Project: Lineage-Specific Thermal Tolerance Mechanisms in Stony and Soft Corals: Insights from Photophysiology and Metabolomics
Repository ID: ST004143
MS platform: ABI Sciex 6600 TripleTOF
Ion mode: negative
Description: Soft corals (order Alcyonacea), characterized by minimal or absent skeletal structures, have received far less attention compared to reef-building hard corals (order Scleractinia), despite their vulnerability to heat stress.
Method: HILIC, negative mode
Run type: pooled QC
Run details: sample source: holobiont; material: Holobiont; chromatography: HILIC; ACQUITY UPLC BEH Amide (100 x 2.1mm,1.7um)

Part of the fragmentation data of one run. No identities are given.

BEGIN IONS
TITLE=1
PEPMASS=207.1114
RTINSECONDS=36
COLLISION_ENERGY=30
41.998 24
44.015 42
65.998 320
67.033 38
79.955 33
80.965 999
81.964 94
82.064 35
112.039 26
143.052 62
END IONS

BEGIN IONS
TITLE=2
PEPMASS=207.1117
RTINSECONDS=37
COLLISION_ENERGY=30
42.000 44
44.014 100
57.974 77
61.989 48
65.998 224
67.033 30
79.957 71
80.966 999
81.965 92
82.065 53
96.961 33
133.034 36
134.041 37
143.054 32
END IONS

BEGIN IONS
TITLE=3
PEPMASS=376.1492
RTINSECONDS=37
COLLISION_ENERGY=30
126.057 999
END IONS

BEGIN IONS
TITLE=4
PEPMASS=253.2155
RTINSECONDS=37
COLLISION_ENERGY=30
253.215 999
END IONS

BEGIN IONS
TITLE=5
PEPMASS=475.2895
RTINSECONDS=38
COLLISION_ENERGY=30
78.958 58
152.995 69
208.035 27
375.226 28
393.239 517
448.281 999
END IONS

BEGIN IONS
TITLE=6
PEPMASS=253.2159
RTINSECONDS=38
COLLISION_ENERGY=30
235.210 8
253.217 999
END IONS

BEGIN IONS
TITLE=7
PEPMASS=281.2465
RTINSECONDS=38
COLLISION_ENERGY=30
281.247 999
END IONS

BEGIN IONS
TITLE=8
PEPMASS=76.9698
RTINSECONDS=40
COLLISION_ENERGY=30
59.786 53
59.969 999
76.971 393
END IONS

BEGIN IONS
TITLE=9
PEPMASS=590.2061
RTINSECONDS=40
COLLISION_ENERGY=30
126.056 999
251.103 521
376.147 153
END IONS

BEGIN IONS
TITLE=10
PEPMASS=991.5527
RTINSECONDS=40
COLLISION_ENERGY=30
275.195 265
301.216 89
379.118 100
379.138 57
397.138 213
415.134 52
629.287 55
655.300 88
655.331 976
673.340 488
681.342 172
699.346 48
931.500 133
931.541 999
END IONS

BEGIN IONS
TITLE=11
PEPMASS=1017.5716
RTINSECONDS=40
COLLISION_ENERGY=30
275.199 84
301.214 206
379.117 117
397.134 179
398.118 25
655.319 175
655.378 30
673.337 109
681.349 341
699.354 209
700.352 23
957.486 26
957.554 999
957.647 23
END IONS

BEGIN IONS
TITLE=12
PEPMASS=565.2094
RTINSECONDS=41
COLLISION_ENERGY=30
126.055 999
251.102 368
376.148 103
END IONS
